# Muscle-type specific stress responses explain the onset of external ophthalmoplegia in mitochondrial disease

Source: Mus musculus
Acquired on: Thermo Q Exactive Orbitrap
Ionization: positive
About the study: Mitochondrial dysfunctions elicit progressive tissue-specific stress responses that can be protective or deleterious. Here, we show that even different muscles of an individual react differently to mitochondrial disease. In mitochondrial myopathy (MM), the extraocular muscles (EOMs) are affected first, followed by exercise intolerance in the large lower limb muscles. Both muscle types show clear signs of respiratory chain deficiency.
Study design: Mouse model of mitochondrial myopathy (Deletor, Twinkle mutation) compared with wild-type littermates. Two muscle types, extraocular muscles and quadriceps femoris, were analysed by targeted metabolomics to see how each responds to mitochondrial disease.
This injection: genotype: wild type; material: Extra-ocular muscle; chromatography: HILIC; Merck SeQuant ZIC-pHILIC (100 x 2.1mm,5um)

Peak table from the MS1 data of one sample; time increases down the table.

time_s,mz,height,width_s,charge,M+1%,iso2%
524,342.202,1.1e5,27,-,-,-
525,329.174,3.8e5,19,-,-,-
525,356.218,3.8e5,14,1,28,-
525,267.059,1.9e5,9,-,-,-
525,247.129,1.8e5,15,-,-,-
525,386.167,1.2e5,13,-,-,-
526,55.055,3.1e5,7,-,-,-
526,385.255,1.2e5,11,-,-,-
527,159.113,5.0e5,14,-,-,-
527,96.081,2.4e5,12,-,-,-
527,308.091,1.1e5,27,-,-,-
528,56.050,2.6e5,20,-,-,-
528,73.078,1.2e5,11,-,-,-
528,374.213,1.1e5,8,-,-,-
529,118.093,2.5e5,19,-,-,-
529,118.120,2.5e5,19,-,-,-
529,257.074,1.7e5,16,-,-,-
529,118.074,1.5e5,8,-,-,-
531,116.103,7.6e5,5,-,-,-
531,118.121,2.4e5,13,-,-,-
531,235.165,1.7e5,12,-,-,-
531,59.049,1.3e5,19,-,-,-
531,262.069,1.1e5,11,-,-,-
532,118.090,9.9e5,12,1,10,-
532,154.134,9.6e5,12,1,10,-
532,144.982,8.2e5,71,-,-,-
532,352.171,5.1e5,12,-,-,-
532,119.083,4.5e5,20,-,-,-
532,60.058,4.5e5,9,-,-,-
532,235.092,2.5e5,14,-,-,-
532,72.079,2.5e5,11,-,-,-
532,141.147,2.1e5,31,-,-,-
532,243.134,1.3e5,14,-,-,-
532,212.149,1.1e5,18,-,-,-
533,152.057,9.8e5,10,1,7,-
533,162.076,6.5e5,10,-,-,-
533,172.116,5.6e5,64,-,-,-
533,123.040,4.2e5,29,-,-,-
533,273.048,3.3e5,12,-,-,-
533,212.085,3.2e5,28,-,-,-
533,188.103,3.1e5,13,-,-,-
533,256.176,2.1e5,18,-,-,-
533,250.140,2.0e5,5,-,-,-
533,103.050,1.8e5,9,-,-,-
533,206.154,1.8e5,19,-,-,-
533,219.134,1.6e5,16,-,-,-
533,199.121,1.4e5,8,-,-,-
533,87.044,1.3e5,18,-,-,-
533,343.162,1.3e5,20,-,-,-
533,196.097,1.2e5,12,-,-,-
533,146.118,1.2e5,19,-,-,-
533,298.124,1.2e5,12,-,-,-
534,118.083,9.9e5,5,-,-,-
534,84.081,7.3e5,13,-,-,-
534,203.103,5.0e5,23,-,-,-
534,341.174,2.7e5,12,-,-,-
535,140.143,2.0e6,34,-,-,-
535,118.092,6.9e5,15,-,-,-
535,378.133,5.8e5,17,1,21,-
535,112.087,3.5e5,65,-,-,-
535,215.094,1.6e5,51,-,-,-
535,338.155,1.4e5,12,-,-,-
535,56.062,1.3e5,16,-,-,-
535,254.139,1.2e5,19,-,-,-
536,80.050,1.4e5,20,-,-,-
536,298.097,1.2e5,23,-,-,-
536,354.238,1.2e5,17,-,-,-
538,116.117,2.0e5,14,-,-,-
538,116.096,1.9e5,17,-,-,-
538,115.070,1.2e5,19,-,-,-
539,430.157,6.0e5,13,1,23,-
539,60.058,4.9e5,5,-,-,-
539,176.128,3.5e5,17,-,-,-
539,315.158,3.2e5,15,-,-,-
539,160.133,1.3e5,21,-,-,-
539,334.186,1.1e5,23,-,-,-
540,116.103,1.3e6,20,-,-,-
540,116.110,1.2e6,15,-,-,-
540,786.164,5.3e5,10,1,31,12
540,166.072,4.0e5,16,-,-,-
540,116.114,3.0e5,19,-,-,-
540,288.203,2.2e5,23,-,-,-
540,120.065,1.9e5,19,-,-,-
541,70.065,1.2e6,5,-,-,-
541,59.069,6.2e5,3,-,-,-
541,116.141,2.6e5,24,-,-,-
541,483.102,1.6e5,9,-,-,-
542,60.058,5.4e5,7,-,-,-
542,354.079,5.2e5,8,-,-,-
542,282.147,2.7e5,12,-,-,-
542,215.139,2.7e5,15,-,-,-
542,97.991,2.5e5,68,-,-,-
542,116.119,1.9e5,15,-,-,-
542,284.135,1.8e5,29,-,-,-
542,116.092,1.7e5,21,-,-,-
542,335.110,1.5e5,10,-,-,-
542,187.108,1.5e5,14,-,-,-
543,115.050,1.1e6,19,-,-,-
543,90.055,8.4e5,42,-,-,-
543,117.104,6.3e5,22,-,-,-
543,118.111,3.7e5,23,-,-,-
543,218.102,3.3e5,9,-,-,-
543,100.084,3.3e5,20,-,-,-
543,117.113,2.6e5,22,-,-,-
543,116.115,2.4e5,19,-,-,-
543,164.067,2.0e5,78,-,-,-
543,116.240,1.1e5,26,-,-,-
545,116.112,8.1e5,15,-,-,-
545,240.109,4.7e5,14,1,18,-
545,116.139,2.3e5,21,-,-,-
545,81.070,1.2e5,7,-,-,-
546,214.082,2.2e5,10,-,-,-
546,248.124,1.9e5,12,-,-,-
547,118.075,8.3e5,6,-,-,-
547,117.068,7.0e5,3,-,-,-
548,72.081,1.8e6,12,-,-,-
548,116.066,1.6e6,15,-,-,-
548,588.110,8.2e5,9,1,26,-
548,75.100,3.6e5,78,-,-,-
548,152.071,1.8e5,21,-,-,-
548,381.180,1.6e5,10,-,-,-
548,213.054,1.4e5,15,-,-,-
548,59.049,1.3e5,26,-,-,-
549,60.064,1.5e6,34,-,-,-
549,290.160,3.4e5,9,-,-,-
549,132.077,3.3e5,27,-,-,-
549,254.080,2.7e5,16,-,-,-
549,236.070,2.0e5,12,-,-,-
549,209.154,1.9e5,7,-,-,-
549,89.071,1.5e5,21,-,-,-
549,95.024,1.1e5,20,-,-,-
550,204.123,1.5e6,5,-,-,-
550,116.037,7.1e5,12,-,-,-
550,116.078,5.9e5,13,-,-,-
550,116.061,4.3e5,13,-,-,-
550,131.082,3.3e5,13,-,-,-
550,384.151,2.0e5,8,-,-,-
550,174.124,1.2e5,9,-,-,-
550,237.054,1.2e5,10,-,-,-
550,115.123,1.1e5,10,-,-,-
550,337.160,1.1e5,16,-,-,-
552,117.077,5.2e5,9,-,-,-
552,309.148,2.5e5,20,-,-,-
552,156.102,2.3e5,7,-,-,-
552,104.107,1.8e5,21,-,-,-
552,145.097,1.5e5,14,-,-,-
552,370.171,1.3e5,7,-,-,-
552,368.166,1.1e5,9,-,-,-
553,157.097,9.1e5,15,-,-,-
553,243.109,2.4e5,16,-,-,-
553,354.202,2.3e5,17,-,-,-
553,71.062,1.2e5,12,-,-,-
554,68.050,1.3e5,17,-,-,-
555,231.170,5.7e5,14,1,17,-
555,190.127,2.7e5,12,-,-,-
556,116.104,1.2e6,9,-,-,-
556,116.076,1.2e6,14,-,-,-
556,116.079,4.6e5,15,-,-,-
556,115.939,2.3e5,17,-,-,-
556,323.039,1.3e5,9,-,-,-
557,198.089,1.8e6,13,1,7,-
557,400.146,6.1e5,9,-,-,-
557,208.064,3.8e5,12,-,-,-
557,274.201,1.9e5,23,-,-,-
557,136.014,1.1e5,8,-,-,-
559,327.158,2.3e6,21,1,16,7
559,143.082,1.5e6,5,-,-,-
559,399.162,6.6e5,12,-,-,-
559,285.083,4.9e5,10,-,-,-
559,360.213,2.0e5,9,-,-,-
559,212.084,1.9e5,5,-,-,-
559,298.106,1.8e5,7,-,-,-
559,413.170,1.3e5,7,-,-,-
559,126.022,1.3e5,13,-,-,-
559,60.081,1.3e5,7,-,-,-
559,196.170,1.2e5,6,-,-,-
559,133.105,1.2e5,9,-,-,-
559,217.155,1.1e5,16,-,-,-
559,222.170,1.1e5,10,-,-,-
560,268.104,1.4e6,7,-,-,-
560,218.139,1.4e5,27,-,-,-
560,139.050,1.3e5,8,-,-,-
560,212.149,1.3e5,8,-,-,-
561,153.041,5.4e5,13,-,-,-
561,135.030,3.6e5,13,-,-,-
561,230.114,1.7e5,12,-,-,-
562,183.044,1.4e6,12,-,-,-
562,186.185,7.5e5,19,-,-,-
562,202.082,4.9e5,10,-,-,-
562,230.152,4.1e5,10,-,-,-
562,306.081,3.8e5,10,-,-,-
562,270.148,2.7e5,15,-,-,-
562,118.091,2.2e5,5,-,-,-
562,160.108,2.1e5,7,-,-,-
562,139.123,1.8e5,19,-,-,-
562,117.102,1.8e5,20,-,-,-
562,174.113,1.6e5,8,-,-,-
562,172.097,1.2e5,6,-,-,-
563,282.120,2.4e6,13,-,-,-
563,190.144,1.0e6,10,-,-,-
563,134.081,8.3e5,16,-,-,-
563,322.055,7.9e5,13,-,-,-
563,184.085,3.4e5,10,-,-,-
563,228.196,2.3e5,19,-,-,-
563,212.106,2.3e5,6,-,-,-
563,158.092,1.8e5,6,-,-,-
563,338.342,1.8e5,9,-,-,-
563,144.102,1.7e5,12,-,-,-
564,247.129,5.2e5,10,-,-,-
564,219.134,2.4e5,10,-,-,-
564,213.123,1.7e5,9,-,-,-
566,102.091,1.9e6,26,-,-,-
566,270.119,3.3e5,7,-,-,-
566,255.134,2.5e5,8,-,-,-
566,60.045,2.0e5,44,-,-,-
566,120.066,1.4e5,14,-,-,-
567,123.044,1.1e6,9,-,-,-
567,119.049,6.8e5,7,-,-,-
567,60.081,4.0e5,7,-,-,-
567,60.058,3.6e5,8,-,-,-
567,204.009,2.8e5,6,-,-,-
567,156.984,2.3e5,9,-,-,-
567,107.049,1.6e5,6,-,-,-
568,147.044,1.2e6,13,-,-,-
568,149.027,9.5e5,12,-,-,-
568,144.066,6.6e5,9,-,-,-
568,240.108,6.2e5,7,-,-,-
568,130.159,4.9e5,108,-,-,-
568,393.169,4.2e5,8,-,-,-
568,363.155,3.4e5,7,-,-,-
568,283.123,3.3e5,10,-,-,-
568,180.069,2.6e5,5,-,-,-
568,240.142,2.0e5,12,-,-,-
569,74.060,3.3e5,35,-,-,-
571,199.037,9.2e5,13,-,-,-
573,162.089,1.8e6,12,-,-,-
573,428.131,6.7e5,8,-,-,-
574,60.081,1.9e6,6,-,-,-
574,161.892,1.3e6,9,-,-,-
574,358.216,5.4e5,8,-,-,-
575,177.043,1.1e6,15,-,-,-
575,85.028,9.2e5,15,-,-,-
575,228.108,6.6e5,15,-,-,-
575,103.039,5.8e5,21,-,-,-
576,161.895,1.3e6,14,-,-,-
576,162.333,1.0e6,13,-,-,-
577,160.146,9.0e5,9,-,-,-
577,55.054,7.0e5,8,-,-,-
577,160.152,5.5e5,14,-,-,-
578,162.056,2.5e6,6,-,-,-
578,162.331,1.5e6,10,-,-,-
578,715.061,9.9e5,10,-,-,-
578,179.041,9.1e5,17,-,-,-
578,56.050,4.1e5,15,-,-,-
579,713.065,1.2e6,10,-,-,-
582,55.055,1.2e6,5,-,-,-
582,711.068,9.1e5,15,-,-,-
582,162.156,6.4e5,8,-,-,-
582,101.060,5.5e5,20,-,-,-
582,58.064,4.7e5,16,-,-,-
583,171.149,7.9e5,29,-,-,-
584,220.082,1.5e6,8,-,-,-
584,203.184,4.8e5,10,-,-,-
584,156.984,4.4e5,6,-,-,-
585,162.133,1.2e6,9,-,-,-
585,291.191,1.1e6,12,-,-,-
585,173.173,3.5e5,21,-,-,-
586,162.130,7.6e5,9,-,-,-
586,221.194,5.6e5,15,-,-,-
586,122.081,3.3e5,13,-,-,-
586,117.110,3.3e5,8,-,-,-
586,186.185,3.1e5,9,-,-,-
586,350.102,3.0e5,7,-,-,-
588,144.102,9.3e5,13,-,-,-
588,75.100,4.2e5,48,-,-,-
588,259.093,3.1e5,9,-,-,-
588,130.050,1.9e5,38,-,-,-
589,274.187,3.3e5,9,-,-,-
589,112.076,2.9e5,8,-,-,-
590,596.217,1.0e6,9,1,21,-
590,136.062,7.3e5,7,-,-,-
590,194.118,5.9e5,57,-,-,-
590,332.076,5.9e5,9,-,-,-
590,133.061,4.4e5,13,-,-,-
590,160.097,4.0e5,9,-,-,-
590,130.086,3.5e5,28,-,-,-
590,137.081,2.9e5,9,-,-,-
590,183.102,2.3e5,40,-,-,-
590,247.129,2.3e5,7,-,-,-
590,419.315,2.2e5,8,-,-,-
590,239.149,1.7e5,12,-,-,-
591,201.016,1.7e6,13,-,-,-
591,666.132,6.0e5,13,1,33,-
591,138.066,4.0e5,15,-,-,-
592,113.107,5.5e5,26,-,-,-
592,228.196,2.8e5,41,-,-,-
592,276.156,2.0e5,15,-,-,-
592,76.039,1.8e5,14,-,-,-
593,315.158,4.6e5,20,-,-,-
593,120.091,2.7e5,13,-,-,-
593,257.153,2.1e5,26,-,-,-
593,63.787,1.9e5,10,-,-,-
593,220.064,1.7e5,8,-,-,-
595,212.086,2.8e5,17,-,-,-
595,195.088,2.5e5,41,-,-,-
595,387.088,1.8e5,9,-,-,-
595,245.113,1.5e5,13,-,-,-
595,196.081,1.3e5,30,-,-,-
595,192.123,1.2e5,14,-,-,-
596,156.102,3.0e5,14,-,-,-
596,534.204,2.3e5,9,-,-,-
596,200.165,1.2e5,13,-,-,-
597,167.049,1.4e6,13,-,-,-
597,190.107,1.1e6,43,1,11,-
597,148.097,1.1e6,41,-,-,-
597,139.018,6.6e5,40,-,-,-
597,212.091,4.7e5,10,-,-,-
597,150.113,3.8e5,47,-,-,-
597,413.177,3.8e5,7,-,-,-
597,212.084,2.9e5,12,-,-,-
597,359.088,2.4e5,9,-,-,-
597,284.197,2.0e5,16,-,-,-
597,148.060,1.8e5,37,-,-,-
597,476.199,1.8e5,14,-,-,-
597,204.087,1.7e5,10,-,-,-
597,147.076,1.5e5,28,-,-,-
597,202.107,1.2e5,27,-,-,-
597,256.176,1.1e5,14,-,-,-
598,349.118,2.0e6,21,1,15,5
598,544.084,1.3e6,10,1,23,-
598,292.103,8.4e5,12,1,19,-
598,229.118,8.2e5,36,1,15,-
598,348.070,6.3e5,12,-,-,-
598,123.040,5.4e5,40,-,-,-
598,222.112,3.3e5,41,-,-,-
598,250.051,3.2e5,21,-,-,-
598,358.171,2.5e5,13,-,-,-
598,330.059,2.5e5,7,-,-,-
598,469.097,2.3e5,9,-,-,-
598,56.050,2.3e5,19,-,-,-
598,190.119,2.3e5,24,-,-,-
598,382.107,2.2e5,13,-,-,-
598,256.082,1.5e5,12,-,-,-
598,314.085,1.3e5,9,-,-,-
598,277.090,1.2e5,12,-,-,-
598,254.139,1.1e5,13,-,-,-
599,225.132,6.2e5,56,-,-,-
599,272.134,3.4e5,12,-,-,-
599,164.067,2.6e5,34,-,-,-
599,87.044,2.4e5,16,-,-,-
599,332.095,2.3e5,9,-,-,-
599,293.063,2.2e5,7,-,-,-
599,168.077,2.0e5,12,-,-,-
599,300.165,1.8e5,10,-,-,-
599,268.104,1.3e5,9,-,-,-
600,274.092,1.6e6,12,1,13,-
600,203.139,6.7e5,13,-,-,-
600,407.206,3.2e5,22,-,-,-
600,261.119,2.3e5,16,-,-,-
600,95.060,1.4e5,10,-,-,-
602,194.085,2.2e6,43,-,-,-
602,239.139,1.2e6,44,-,-,-
602,59.062,5.6e5,12,-,-,-
602,178.107,4.2e5,20,-,-,-
602,174.149,2.7e5,19,-,-,-
602,231.098,2.3e5,24,-,-,-
602,205.069,2.2e5,14,-,-,-
602,255.107,2.0e5,9,-,-,-
602,133.032,2.0e5,10,-,-,-
602,150.059,1.5e5,16,-,-,-
603,290.135,7.9e5,12,1,26,9
603,351.158,6.7e5,14,-,-,-
603,550.236,6.2e5,7,1,19,-
603,166.086,6.1e5,31,-,-,-
603,320.091,3.6e5,12,-,-,-
603,59.073,2.9e5,8,-,-,-
603,159.051,2.9e5,13,-,-,-
603,183.086,2.7e5,12,-,-,-
603,220.093,1.6e5,15,-,-,-
603,233.113,1.4e5,8,-,-,-
603,133.105,1.2e5,29,-,-,-
604,176.092,3.5e5,13,-,-,-
604,60.045,1.6e5,34,-,-,-
604,344.147,1.4e5,12,-,-,-
604,230.043,1.3e5,9,-,-,-
604,389.104,1.3e5,17,-,-,-
604,217.155,1.2e5,9,-,-,-
605,102.055,1.6e6,5,-,-,-
605,88.076,1.2e6,44,-,-,-
605,100.076,8.1e5,41,-,-,-
605,86.060,6.4e5,45,-,-,-
605,106.086,4.7e5,53,-,-,-
605,112.087,4.3e5,27,-,-,-
605,541.191,2.7e5,10,-,-,-
605,111.092,1.5e5,21,-,-,-
605,198.143,1.5e5,14,-,-,-
606,132.066,5.7e5,12,-,-,-
606,136.022,4.8e5,21,-,-,-
606,96.068,3.8e5,7,-,-,-
606,153.066,3.5e5,12,-,-,-
